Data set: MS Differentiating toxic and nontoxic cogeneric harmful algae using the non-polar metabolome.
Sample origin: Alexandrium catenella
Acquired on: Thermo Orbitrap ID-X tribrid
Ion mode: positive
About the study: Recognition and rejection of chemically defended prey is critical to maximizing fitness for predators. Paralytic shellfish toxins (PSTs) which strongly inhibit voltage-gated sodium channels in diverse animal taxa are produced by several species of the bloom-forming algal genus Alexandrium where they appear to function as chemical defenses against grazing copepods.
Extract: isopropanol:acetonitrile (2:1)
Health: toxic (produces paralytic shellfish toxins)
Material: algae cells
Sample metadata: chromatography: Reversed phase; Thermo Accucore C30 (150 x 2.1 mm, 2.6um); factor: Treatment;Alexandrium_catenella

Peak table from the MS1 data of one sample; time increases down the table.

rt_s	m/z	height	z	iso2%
165	483.452	3.9e5	-	-
165	396.347	3.2e6	1	-
165	578.445	1.6e6	1	-
165	850.604	1.3e6	1	-
165	772.500	1.1e6	1	-
165	904.524	1.0e6	1	-
165	680.531	8.0e5	1	-
165	418.329	6.4e5	-	-
165	436.400	5.8e5	-	-
165	341.305	5.3e5	-	-
165	441.355	4.5e5	-	-
165	764.568	4.1e5	-	-
166	732.541	1.9e6	1	12
166	1150.794	1.5e6	1	31
166	1149.797	4.2e5	-	-
167	1741.050	3.3e6	1	81
167	854.578	2.3e6	1	13
167	767.474	2.1e6	1	19
167	868.594	1.9e6	1	-
167	850.560	1.8e6	1	26
167	830.541	7.3e5	-	-
167	749.461	6.2e5	1	-
167	790.784	4.8e5	-	-
167	878.635	4.7e5	1	-
167	810.515	5.8e5	-	-
167	642.494	5.5e5	1	-
167	594.494	5.1e5	-	-
167	778.290	4.3e5	-	-
167	853.560	4.2e5	-	-
168	811.511	2.0e6	1	-
168	810.496	1.7e6	1	-
168	1520.943	1.1e6	1	55
168	805.429	9.1e5	-	-
168	880.688	5.6e5	-	-
168	848.623	5.2e5	-	-
168	587.410	4.9e5	-	-
168	849.628	4.9e5	-	-
169	956.682	4.3e6	1	18
169	728.567	3.9e6	1	-
169	756.541	2.7e6	1	-
169	794.556	2.2e6	1	-
169	842.599	1.4e6	-	-
169	979.539	1.3e6	1	-
169	173.448	9.4e5	-	-
169	854.508	7.6e5	1	-
169	492.405	6.0e5	-	-
169	948.720	5.8e5	-	-
169	809.500	5.4e5	-	-
169	847.555	4.3e5	-	-
169	825.526	3.8e5	-	-
169	826.547	3.8e5	-	-
169	355.368	3.8e5	-	-
169	598.468	1.5e6	1	-
169	786.551	1.1e6	-	-
169	800.567	1.0e6	-	-
169	806.557	7.3e5	1	-
169	894.667	6.4e5	1	-
169	886.583	4.8e5	-	-
169	472.436	3.9e5	-	-
170	416.373	2.2e6	1	-
170	934.641	1.6e6	1	22
170	950.584	1.1e6	1	-
170	478.389	1.1e6	-	-
170	636.505	6.6e5	-	-
170	360.326	1.3e6	1	-
171	850.583	1.3e6	1	-
171	874.640	9.8e5	1	-
171	864.575	6.0e5	1	-
171	734.557	5.1e5	-	-
171	614.443	4.6e5	-	-
171	784.573	2.4e6	1	-
171	988.664	1.1e6	1	26
171	940.651	1.0e6	1	18
171	550.468	1.0e6	-	-
171	774.516	1.0e6	1	-
171	860.625	5.4e5	-	-
172	1004.630	2.6e6	1	23
172	868.651	1.3e6	1	23
172	769.489	8.1e5	1	-
172	635.467	8.0e5	1	-
172	1941.123	6.2e5	1	-
172	762.552	5.5e5	-	-
172	1552.031	5.3e5	-	-
172	1761.125	5.1e5	-	-
172	763.555	4.7e5	-	-
172	463.378	4.7e5	-	-
172	1745.080	3.9e6	1	61
172	1568.053	2.3e6	1	60
172	607.436	2.1e6	1	12
172	750.552	2.1e6	1	16
172	333.242	1.6e6	1	-
172	574.468	1.0e6	-	-
172	1046.678	8.7e5	1	-
172	1585.079	6.5e5	1	54
172	1060.693	6.3e5	1	-
173	340.357	3.6e6	1	-
173	866.672	3.5e6	1	20
173	1554.996	3.0e6	1	54
173	1559.952	2.1e6	1	46
173	1002.595	7.6e5	1	-
173	609.487	5.9e5	1	-
173	800.531	4.5e5	-	-
173	856.593	8.0e5	1	-
173	870.609	6.6e5	1	-
173	1377.968	5.2e5	1	68
174	744.541	2.4e6	1	-
174	1750.036	9.8e5	1	51
174	173.449	7.0e5	-	-
174	988.599	6.0e5	1	-
174	676.492	5.8e5	1	33
174	938.672	5.4e5	1	-
174	878.635	5.1e5	1	-
174	898.662	4.6e5	1	-
174	1761.628	4.4e5	-	-
174	802.583	4.3e5	1	-
174	905.574	3.9e5	1	-
175	880.651	3.7e6	1	13
175	776.568	2.0e6	1	-
175	824.523	1.9e6	1	21
175	788.567	1.3e6	-	-
175	975.667	1.2e6	1	-
175	850.560	6.3e5	1	-
175	754.604	5.8e5	1	-
175	840.641	5.7e5	1	-
175	776.233	5.7e5	1	-
175	1940.119	5.6e5	-	-
175	819.608	4.6e5	-	-
175	908.625	4.5e5	1	-
175	1000.599	1.4e6	1	-
175	830.578	4.9e5	1	-
175	826.583	3.8e5	-	-
176	416.373	6.9e5	-	-
176	478.389	5.6e5	1	-
176	952.687	1.9e6	1	25
176	436.342	9.7e5	1	-
176	772.573	9.0e5	1	20
176	952.599	8.5e5	1	19
176	936.656	5.2e5	1	-
176	785.448	4.4e5	1	-
176	958.698	4.1e5	-	-
177	875.636	2.2e6	1	18
177	506.442	1.6e6	1	-
177	796.615	1.6e6	1	13
177	759.661	1.2e6	1	-
177	932.602	9.1e5	1	-
177	937.557	8.0e5	1	27
177	726.552	6.8e5	-	-
177	960.633	4.7e5	1	31
177	781.643	3.7e5	1	-
178	391.366	3.2e6	1	-
178	759.743	1.7e6	1	-
178	710.578	1.5e6	1	-
178	871.620	1.5e6	1	21
178	413.421	1.4e6	1	-
178	442.473	1.2e6	1	-
178	414.442	1.2e6	1	-
178	1128.119	5.7e5	1	-
178	413.266	4.4e5	1	-
178	846.609	6.9e5	1	-
178	793.487	4.2e5	1	-
178	896.682	4.1e5	1	-
179	836.604	3.4e6	1	17
179	1185.863	5.5e5	1	-
180	720.541	2.2e6	1	10
180	788.531	1.7e6	1	14
180	852.599	8.1e5	1	-
180	833.460	5.7e5	1	-
180	706.719	2.2e6	1	12
180	838.527	1.2e6	1	-
180	896.625	8.4e5	1	20
180	815.586	5.1e5	-	-
180	640.515	4.9e5	1	-
180	787.693	4.8e5	1	-
180	762.552	4.5e5	-	-
181	801.553	4.2e6	1	-
181	1611.984	4.2e6	1	57
181	574.468	3.9e6	1	-
181	1002.615	2.6e6	1	26
181	633.452	2.5e6	1	12
181	1163.881	2.3e6	1	43
181	752.568	2.2e6	1	19
181	839.542	1.8e6	-	-
181	600.484	1.6e6	1	-
181	670.526	1.0e6	1	-
181	732.541	8.5e5	1	-
181	762.531	6.5e5	1	-
181	780.518	4.9e5	1	-
181	771.589	4.1e6	1	10
181	856.524	2.8e6	1	14
181	882.609	1.3e6	1	19
181	818.605	1.1e6	-	-
181	1751.053	9.5e5	1	68
181	359.258	7.8e5	-	-
181	331.227	6.9e5	1	-
181	795.505	5.4e5	1	-
181	959.554	4.1e5	-	-
182	974.648	4.0e6	1	28
182	752.589	2.3e6	1	-
182	419.316	6.6e5	-	-
182	864.656	3.9e5	-	-
